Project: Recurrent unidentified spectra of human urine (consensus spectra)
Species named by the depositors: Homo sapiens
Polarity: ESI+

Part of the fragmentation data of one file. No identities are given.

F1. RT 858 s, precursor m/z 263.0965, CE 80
  181.0385 = 5
  167.0732 = 9
  163.0280 = 7
  151.0279 = 6
  137.0122 = 11
  133.0174 = 4
  119.0018 = 16
  100.9912 = 4
  100.0282 = 5
  91.0230 = 6
  88.9912 = 7
  74.9755 = 5
  70.9806 = 5
  56.9650 = 100

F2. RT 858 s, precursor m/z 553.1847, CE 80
  339.1027 = 12
  323.1077 = 18
  295.0765 = 14
  279.0815 = 26
  275.0480 = 19
  251.0503 = 42
  249.0322 = 25
  235.0553 = 50
  207.0241 = 41
  205.0062 = 17
  195.0606 = 12
  191.0292 = 39
  162.9980 = 42
  151.0343 = 26
  149.0186 = 13
  147.0030 = 50
  142.9694 = 14
  131.0081 = 14
  118.9718 = 100
  107.0082 = 24
  103.9846 = 62
  62.9819 = 33

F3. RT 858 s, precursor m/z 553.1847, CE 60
  553.1848 = 16
  455.1865 = 36
  429.1707 = 80
  427.1550 = 28
  411.1602 = 19
  407.1264 = 18
  367.1340 = 30
  363.1003 = 24
  323.1077 = 42
  319.0740 = 34
  279.0815 = 55
  275.0479 = 100
  249.0322 = 30
  239.0867 = 27
  235.0553 = 34
  231.0217 = 29
  195.0605 = 20
  191.0291 = 22
  186.9955 = 23
  151.0343 = 20
  142.9693 = 16
  118.9717 = 22

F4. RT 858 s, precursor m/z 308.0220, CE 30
  303.0163 = 9
  290.1754 = 6
  285.0059 = 100
  266.9951 = 50
  248.9846 = 9
  241.0159 = 4
  223.0054 = 73
  204.9948 = 5
  199.0054 = 10
  180.9948 = 49
  149.1075 = 13

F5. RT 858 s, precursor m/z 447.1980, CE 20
  447.2026 = 59
  430.1695 = 10
  429.1872 = 66
  412.1601 = 18
  341.0905 = 7
  323.1088 = 13
  306.0822 = 41
  305.0981 = 43
  288.0716 = 100
  287.0874 = 27
  271.1512 = 8
  253.1550 = 40
  225.1602 = 8
  207.1019 = 5
  155.0452 = 6
  142.1227 = 20
  141.0185 = 6
  130.0499 = 8
  129.0659 = 7
  125.0962 = 32
  101.0710 = 5
  84.0444 = 7

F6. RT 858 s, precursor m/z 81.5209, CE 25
  79.0182 = 20
  70.0129 = 7
  63.9426 = 10
  56.9651 = 100

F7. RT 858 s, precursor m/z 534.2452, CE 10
  534.2448 = 100

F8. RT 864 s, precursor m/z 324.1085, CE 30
  296.1762 = 4
  279.1135 = 39
  252.1263 = 38
  251.1185 = 100
  190.0867 = 4
  160.0762 = 4
  148.0761 = 26

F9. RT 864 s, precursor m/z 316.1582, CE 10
  316.1569 = 100
  299.1305 = 5
  297.8819 = 2
  293.0500 = 2
  293.0135 = 6
  292.9602 = 3
  274.9491 = 5
  274.9158 = 3
  273.8982 = 3
  270.1546 = 3
  269.9096 = 4
  251.8987 = 11
  233.8880 = 3
  232.9286 = 3
  214.9177 = 3
  195.1381 = 4
  154.9429 = 3
  128.8451 = 3
  122.0269 = 10
  87.0552 = 2

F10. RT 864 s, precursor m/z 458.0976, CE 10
  458.0979 = 51
  337.0776 = 100

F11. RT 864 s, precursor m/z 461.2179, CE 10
  461.2176 = 100
  443.2060 = 5
  399.1083 = 6
  392.0830 = 4
  381.0971 = 19
  340.0786 = 5
  285.1852 = 9
  285.1314 = 4
  285.1116 = 8
  285.0751 = 11
  267.1744 = 13
  241.1438 = 5
  197.8016 = 5
  133.9619 = 3
  129.0540 = 3
  122.8828 = 6
  78.9457 = 3
  53.0693 = 4
  53.0404 = 3
  50.0054 = 3

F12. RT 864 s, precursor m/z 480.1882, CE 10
  480.1876 = 100
  456.0313 = 3
  444.1334 = 2
  414.7692 = 3
  401.0922 = 6
  379.1062 = 3
  369.9994 = 3
  368.7197 = 3
  367.0705 = 2
  357.2518 = 3
  304.1548 = 19
  225.8246 = 3
  203.0706 = 4
  177.8402 = 3
  170.8093 = 2
  134.8352 = 3
  126.8543 = 1
  116.1512 = 2
  102.0107 = 3
  59.0115 = 1

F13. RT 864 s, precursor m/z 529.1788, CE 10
  529.1797 = 100
  401.7554 = 2
  354.0389 = 2
  205.8907 = 1
  179.1627 = 1
  139.1200 = 1
  99.0525 = 2
  98.9016 = 2

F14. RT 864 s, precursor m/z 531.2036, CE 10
  531.2025 = 100
  492.4577 = 3
  407.8494 = 3
  399.1243 = 3
  371.4268 = 3
  266.3218 = 2
  213.2160 = 2
  178.2256 = 5
  74.0466 = 1

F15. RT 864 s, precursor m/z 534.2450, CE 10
  534.2438 = 100
  471.5182 = 3
  377.7816 = 2
  363.7682 = 3
  328.9672 = 3
  324.2309 = 2
  302.1106 = 3
  281.0490 = 3
  251.9253 = 3
  203.8075 = 2
  178.2263 = 3
  60.0152 = 2

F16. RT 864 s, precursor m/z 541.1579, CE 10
  541.1580 = 100
  510.5012 = 2
  481.3512 = 1
  463.8710 = 2
  457.1092 = 1
  439.1206 = 2
  342.0583 = 1
  309.3671 = 1
  277.7806 = 1
  248.2543 = 1
  220.0976 = 2
  171.8204 = 1
  78.9715 = 1
  63.0537 = 1

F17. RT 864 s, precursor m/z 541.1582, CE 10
  541.1576 = 100
  488.7396 = 2
  457.9329 = 2
  439.1209 = 3
  438.7041 = 2
  437.3462 = 2
  381.8678 = 2
  296.9875 = 2
  290.1345 = 2
  264.2346 = 1
  196.0725 = 2
  192.9158 = 2
  177.1347 = 2
  117.9605 = 2
  65.9132 = 2
  57.0194 = 1

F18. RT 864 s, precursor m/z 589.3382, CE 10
  589.3371 = 56
  473.2613 = 8
  117.0853 = 100

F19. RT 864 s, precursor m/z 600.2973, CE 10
  600.2963 = 51
  432.4489 = 7
  432.2606 = 6
  392.6559 = 5
  366.4196 = 7
  345.9404 = 7
  320.1616 = 6
  303.1060 = 6
  290.7094 = 7
  288.7119 = 6
  266.9881 = 7
  263.9440 = 7
  243.7639 = 7
  175.0650 = 8
  138.0798 = 5
  118.0417 = 5
  114.0663 = 100

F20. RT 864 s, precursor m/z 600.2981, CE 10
  600.2996 = 45
  586.5579 = 6
  474.0909 = 5
  290.0590 = 7
  258.7958 = 6
  188.7825 = 6
  186.1454 = 5
  167.0811 = 6
  114.0663 = 100

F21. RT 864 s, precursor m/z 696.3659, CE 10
  696.3660 = 39
  686.7648 = 6
  503.3069 = 100
  445.6548 = 6
  378.4644 = 5
  342.0724 = 6
  330.9742 = 6
  304.1053 = 7
  204.7678 = 7
  148.0950 = 7
  79.9940 = 6
  74.0371 = 6
  63.0064 = 6

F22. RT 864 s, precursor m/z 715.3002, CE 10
  715.2996 = 100
  679.3334 = 4
  658.2499 = 4
  619.8751 = 5
  539.2684 = 13
  502.1819 = 4
  414.3351 = 3
  254.9867 = 5
  248.8961 = 3
  244.0124 = 4
  241.1896 = 5
  201.1064 = 4
  180.9097 = 3
  178.2246 = 10
  91.9485 = 4
  65.9467 = 3
  63.0252 = 4
  61.0362 = 4

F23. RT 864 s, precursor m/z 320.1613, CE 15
  320.1633 = 100
  303.1351 = 34
  303.0990 = 4
  302.1503 = 42
  302.1030 = 17
  297.0890 = 7
  297.0641 = 9
  293.0689 = 4
  279.0317 = 7
  275.1394 = 25
  275.1030 = 8
  274.1089 = 5
  256.9081 = 4
  224.9693 = 4
  183.0768 = 80
  182.0813 = 14
  165.0663 = 5
  160.0758 = 4
  139.0864 = 8
  130.0653 = 4
  114.0663 = 11
  57.0476 = 4

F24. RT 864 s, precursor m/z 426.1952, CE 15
  426.1944 = 100
  408.1829 = 10
  399.0951 = 4
  383.9328 = 3
  380.1622 = 3
  380.0899 = 7
  380.0266 = 3
  346.0365 = 3
  339.1647 = 3
  321.1522 = 5
  287.1642 = 19
  269.1536 = 8
  248.7701 = 3
  229.1228 = 3
  203.9890 = 3
  193.2298 = 3
  188.9858 = 3
  178.2277 = 5
  148.0426 = 10
  147.1387 = 3
  118.8881 = 3
  94.8957 = 3

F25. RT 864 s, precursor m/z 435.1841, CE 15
  435.1843 = 100
  412.2578 = 1
  402.6660 = 1
  343.2227 = 1
  318.7968 = 1
  317.1966 = 2
  295.9718 = 1
  259.0942 = 2
  259.0596 = 1
  253.1435 = 1
  165.1313 = 1
  163.1326 = 1
  145.1224 = 1
  89.0599 = 1
  57.0845 = 1

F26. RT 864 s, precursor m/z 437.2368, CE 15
  437.2372 = 100
  377.0811 = 2
  355.0065 = 1
  352.8509 = 1
  321.0672 = 1
  269.0341 = 2
  261.1477 = 3
  261.1250 = 2
  261.1113 = 7
  260.0629 = 1
  178.2249 = 2
  109.9899 = 1

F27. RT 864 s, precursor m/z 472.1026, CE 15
  430.0850 = 7
  296.0706 = 100

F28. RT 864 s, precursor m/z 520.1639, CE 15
  520.1634 = 100
  489.8807 = 5
  476.8664 = 3
  475.0484 = 5
  410.1443 = 25
  400.0164 = 5
  344.1304 = 27
  343.1227 = 6
  327.2258 = 2
  260.9315 = 5
  191.0704 = 12
  154.0688 = 34
  131.1109 = 5
  126.0944 = 4
  112.9835 = 3
  81.0694 = 5

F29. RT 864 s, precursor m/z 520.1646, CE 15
  520.1633 = 100
  480.1809 = 5
  420.4184 = 6
  410.1442 = 27
  390.4742 = 5
  360.1229 = 3
  344.2430 = 5
  344.1299 = 16
  322.2602 = 5
  319.8888 = 5
  272.1679 = 5
  270.1545 = 5
  258.8481 = 5
  252.8488 = 5
  191.0698 = 7
  177.1109 = 5
  157.1983 = 5
  154.0687 = 32
  146.0676 = 3
  106.0979 = 3
  79.8906 = 5
  57.9075 = 3

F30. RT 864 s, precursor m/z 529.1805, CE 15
  529.1801 = 100
  499.5920 = 2
  497.1232 = 2
  356.8235 = 1
  332.9061 = 2
  270.2680 = 2
  263.0826 = 2
  150.1946 = 1
  140.8800 = 1
  89.8633 = 1
  88.0398 = 2
  87.1115 = 2
  67.0471 = 1
  58.0822 = 1
  50.0366 = 1

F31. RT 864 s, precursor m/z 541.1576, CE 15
  541.1579 = 100
  536.3029 = 2
  514.3959 = 1
  487.9832 = 1
  439.1223 = 2
  407.4131 = 2
  333.3226 = 1
  321.3166 = 1
  306.8085 = 1
  287.0328 = 1
  265.7899 = 1
  251.1751 = 1
  226.0661 = 1
  202.8171 = 2
  195.0936 = 1
  148.1446 = 1

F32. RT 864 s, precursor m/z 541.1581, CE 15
  541.1584 = 100
  514.6099 = 1
  497.1635 = 3
  439.1236 = 2
  271.9524 = 1
  243.2374 = 1
  155.8971 = 1
  147.1586 = 1
  69.8971 = 1

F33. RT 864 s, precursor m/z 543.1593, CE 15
  543.1562 = 100
  535.0159 = 4
  533.5557 = 5
  525.9463 = 4
  486.6725 = 5
  464.2632 = 5
  457.3228 = 4
  358.6962 = 4
  298.9254 = 4
  233.2073 = 5
  201.0446 = 4
  180.0793 = 3
  178.8959 = 4
  173.9364 = 4
  132.8969 = 3
  73.9231 = 4
  57.0062 = 2

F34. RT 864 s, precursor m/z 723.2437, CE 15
  646.1093 = 5
  445.4626 = 5
  444.1252 = 5
  427.2460 = 5
  421.9178 = 5
  408.9916 = 5
  380.1185 = 9
  218.8136 = 4
  204.0868 = 100
  186.0760 = 12
  185.9961 = 5
  154.0683 = 7
  123.1289 = 5
  83.9525 = 5

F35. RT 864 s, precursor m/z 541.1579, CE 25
  541.1581 = 100
  495.2378 = 2
  483.1523 = 13
  474.8286 = 2
  439.1270 = 9
  418.1444 = 2
  403.7680 = 2
  402.6985 = 2
  395.0988 = 4
  377.0887 = 2
  351.0734 = 6
  333.0615 = 3
  331.2516 = 2
  307.0476 = 9
  293.0688 = 2
  263.0212 = 5
  260.0466 = 2
  249.0420 = 4
  229.2626 = 2
  182.1156 = 2
  161.1670 = 2
  72.8746 = 2

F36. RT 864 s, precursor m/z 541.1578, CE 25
  541.1579 = 100
  483.1526 = 10
  439.1258 = 9
  385.9576 = 2
  377.0885 = 3
  367.3041 = 2
  351.0738 = 6
  333.0616 = 2
  315.1866 = 1
  307.0476 = 9
  293.0676 = 2
  263.0210 = 8
  249.0410 = 2
  218.9939 = 2
  178.2294 = 3
  170.8870 = 2
  146.8149 = 2
  93.0331 = 1
  90.0299 = 2
  85.0408 = 1
  79.8751 = 2

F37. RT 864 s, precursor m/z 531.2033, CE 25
  531.2022 = 100
  511.5624 = 4
  418.6891 = 4
  358.9491 = 4
  355.1705 = 9
  355.1147 = 5
  272.2430 = 4
  259.8852 = 3
  229.2694 = 3
  178.2277 = 10
  167.9438 = 4
  153.1248 = 3
  144.1776 = 3

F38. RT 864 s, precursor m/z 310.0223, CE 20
  287.0073 = 17
  268.9958 = 23
  243.0167 = 21
  225.0438 = 4
  225.0061 = 100

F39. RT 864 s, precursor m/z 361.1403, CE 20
  344.1331 = 24
  344.1097 = 6
  334.1488 = 35
  326.1212 = 10
  316.1377 = 16
  302.1223 = 40
  301.1183 = 5
  284.1116 = 19
  276.0958 = 5
  274.1273 = 36
  273.1236 = 8
  258.0847 = 5
  256.1168 = 11
  214.0537 = 100
  196.0430 = 6
  184.0970 = 25
  179.0903 = 6
  179.0280 = 6
  176.1079 = 5
  169.1224 = 13
  167.0947 = 18
  149.0712 = 15

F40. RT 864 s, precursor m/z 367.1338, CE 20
  367.1361 = 100
  321.1222 = 38
  307.0990 = 3
  303.0253 = 3
  215.1526 = 2
  209.1167 = 4
  191.1044 = 53
  191.0694 = 5
  173.0959 = 8
  163.1120 = 3
  162.9914 = 2

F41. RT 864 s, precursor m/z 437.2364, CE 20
  437.2370 = 100
  366.0302 = 1
  323.1309 = 2
  279.9569 = 2
  269.0334 = 3
  262.1440 = 2
  261.1112 = 4
  261.0749 = 2
  178.2282 = 4
  157.0139 = 2
  151.1006 = 2
  145.0983 = 2
  124.0374 = 2
  88.9636 = 2
  76.9213 = 1
  63.9531 = 2
  59.9864 = 1

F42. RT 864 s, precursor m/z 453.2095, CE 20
  453.2104 = 100
  442.7504 = 3
  409.8851 = 3
  276.9749 = 3
  158.0204 = 3
  142.0362 = 2
  105.9280 = 2

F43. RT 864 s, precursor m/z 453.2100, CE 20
  453.2099 = 100
  322.1741 = 3
  310.8860 = 2
  302.0334 = 2
  277.1409 = 7
  277.1074 = 5
  277.0469 = 2
  259.7528 = 2
  259.0959 = 4
  218.8903 = 2
  177.7934 = 1
  146.8969 = 2
  89.0573 = 1
  86.0891 = 1
  56.0347 = 1
  54.9976 = 1

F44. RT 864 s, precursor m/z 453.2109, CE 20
  453.2103 = 100
  285.6861 = 1
  277.1416 = 5
  277.1077 = 3
  259.0962 = 2
  208.9240 = 1
  186.0387 = 1
  147.0706 = 1
  118.9683 = 2
  107.8830 = 1
  104.1052 = 1
  84.9898 = 1
  84.9090 = 1
  72.9668 = 1
  55.8927 = 1

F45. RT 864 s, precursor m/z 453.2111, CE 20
  453.2101 = 100
  447.3502 = 2
  319.9345 = 2
  316.7666 = 2
  286.1651 = 2
  277.1415 = 4
  277.1066 = 4
  277.0467 = 10
  259.0963 = 3
  248.8866 = 3
  154.9365 = 2

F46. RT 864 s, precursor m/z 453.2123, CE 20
  453.2099 = 100
  388.2222 = 2
  345.2088 = 2
  319.3026 = 2
  275.9878 = 2
  173.8974 = 2
  150.0012 = 2
  101.0940 = 1
  78.8955 = 2
  71.0292 = 2
  68.0953 = 1
  61.9284 = 2
  51.0321 = 1

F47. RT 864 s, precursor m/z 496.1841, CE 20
  496.1828 = 9
  320.1501 = 32
  203.0707 = 100

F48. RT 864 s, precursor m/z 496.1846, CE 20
  496.1823 = 13
  379.1043 = 4
  320.1499 = 31
  203.0708 = 100

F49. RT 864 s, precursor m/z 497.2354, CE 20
  497.2368 = 100
  374.3120 = 5
  321.1522 = 7
  321.0988 = 5
  291.9402 = 3
  290.0789 = 4
  252.7582 = 3
  237.7652 = 3
  223.9672 = 5
  204.0740 = 20
  203.0709 = 21
  167.8281 = 5
  140.8450 = 3
  119.9650 = 5
  101.0949 = 3

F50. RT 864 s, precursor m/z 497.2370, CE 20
  497.2365 = 100
  493.5107 = 2
  475.5288 = 2
  469.2181 = 2
  448.4800 = 2
  395.3212 = 1
  380.7231 = 2
  378.6689 = 2
  321.0965 = 2
  272.9378 = 2
  235.7785 = 2
  208.1626 = 2
  204.0736 = 5
  203.0701 = 5
  150.8723 = 1
  118.9754 = 2
  101.0022 = 1
  95.8767 = 2
  80.9290 = 2
  62.0268 = 2
  58.9029 = 2
  56.9109 = 2

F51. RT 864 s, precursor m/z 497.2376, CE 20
  497.2368 = 100
  444.3098 = 1
  404.0772 = 1
  374.7808 = 1
  366.4153 = 1
  313.1080 = 1
  286.1885 = 1
  265.8750 = 1
  218.2281 = 1
  212.9300 = 1
  189.9574 = 1
  178.2259 = 4
  145.1396 = 1
  138.0909 = 1
  134.1512 = 1
  116.9339 = 1
  94.0731 = 1
  91.1146 = 1
  54.9063 = 1

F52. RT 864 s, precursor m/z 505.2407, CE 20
  505.2408 = 100
  423.1415 = 1
  415.0334 = 1
  367.8456 = 1
  362.1165 = 1
  329.1548 = 1
  329.1022 = 1
  314.1278 = 1
  313.1736 = 1
  311.1151 = 2
  280.7917 = 1
  269.1770 = 1
  245.7463 = 1
  245.0745 = 1
  185.0419 = 5
  170.9053 = 1
  133.9992 = 1
  128.0531 = 1
  55.9956 = 1

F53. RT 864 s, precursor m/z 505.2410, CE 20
  505.2413 = 100
  397.4035 = 2
  329.1017 = 1
  305.2571 = 1
  301.0583 = 2
  288.9672 = 1
  285.1859 = 2
  203.8130 = 1
  186.7871 = 1
  185.0420 = 4
  175.9167 = 1
  128.8682 = 1
  115.8798 = 1
  97.8579 = 1

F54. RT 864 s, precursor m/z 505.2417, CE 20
  505.2418 = 100
  490.8407 = 2
  401.3426 = 2
  350.2686 = 2
  340.1524 = 1
  326.2756 = 2
  275.9364 = 2
  272.2401 = 2
  267.9622 = 1
  264.9975 = 1
  245.7623 = 2
  243.8126 = 2
  208.0704 = 2
  185.0421 = 5
  178.2266 = 6
  96.9743 = 1
  88.9047 = 1
  80.9876 = 2
  53.8945 = 1

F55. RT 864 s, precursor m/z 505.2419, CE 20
  505.2419 = 100
  495.1018 = 2
  465.0267 = 2
  435.0760 = 2
  432.7937 = 2
  397.1523 = 2
  379.4143 = 2
  363.1800 = 2
  301.0599 = 2
  224.0564 = 2
  213.2469 = 2
  210.9187 = 2
  185.0421 = 5
  183.1172 = 2
  176.1715 = 2
  171.8836 = 2
  166.9690 = 1
  94.0853 = 2

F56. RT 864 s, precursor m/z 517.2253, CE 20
  517.2243 = 100
  505.1171 = 3
  375.4498 = 2
  323.0680 = 3
  315.7221 = 3
  257.2499 = 1
  255.9681 = 2
  174.1730 = 2
  157.9775 = 2
  156.1487 = 2
  125.0397 = 2
  78.9947 = 3
  63.0910 = 1
  54.0821 = 3

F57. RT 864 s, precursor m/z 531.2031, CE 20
  531.2026 = 100
  495.2054 = 2
  426.7875 = 2
  406.3365 = 2
  398.8109 = 2
  383.2668 = 2
  355.1684 = 2
  355.1167 = 3
  287.8588 = 2
  258.2356 = 2
  228.2261 = 2
  220.8578 = 2
  207.1445 = 1
  186.2354 = 1
  155.8356 = 2
  54.0079 = 1

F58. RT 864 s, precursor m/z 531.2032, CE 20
  531.2024 = 100
  513.8916 = 2
  452.6541 = 2
  355.1146 = 2
  178.2266 = 8
  130.9900 = 2
  130.0495 = 2
  114.0661 = 3
  82.9752 = 1

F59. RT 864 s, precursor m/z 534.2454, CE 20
  534.2439 = 100
  273.7770 = 3
  271.7752 = 2
  179.1493 = 3
  178.2126 = 3
  158.0161 = 3
  141.9258 = 3
  131.1239 = 3

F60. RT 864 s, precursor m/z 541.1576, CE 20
  541.1580 = 100
  517.9732 = 1
  498.1989 = 1
  483.1523 = 3
  459.8346 = 1
  455.3749 = 1
  446.9090 = 1
  442.3562 = 1
  439.1238 = 3
  397.4072 = 1
  395.0984 = 1
  377.0887 = 2
  351.0724 = 3
  320.8777 = 1
  315.1141 = 1
  307.0471 = 4
  265.9529 = 1
  263.0219 = 2
  212.1673 = 2
  134.0363 = 1
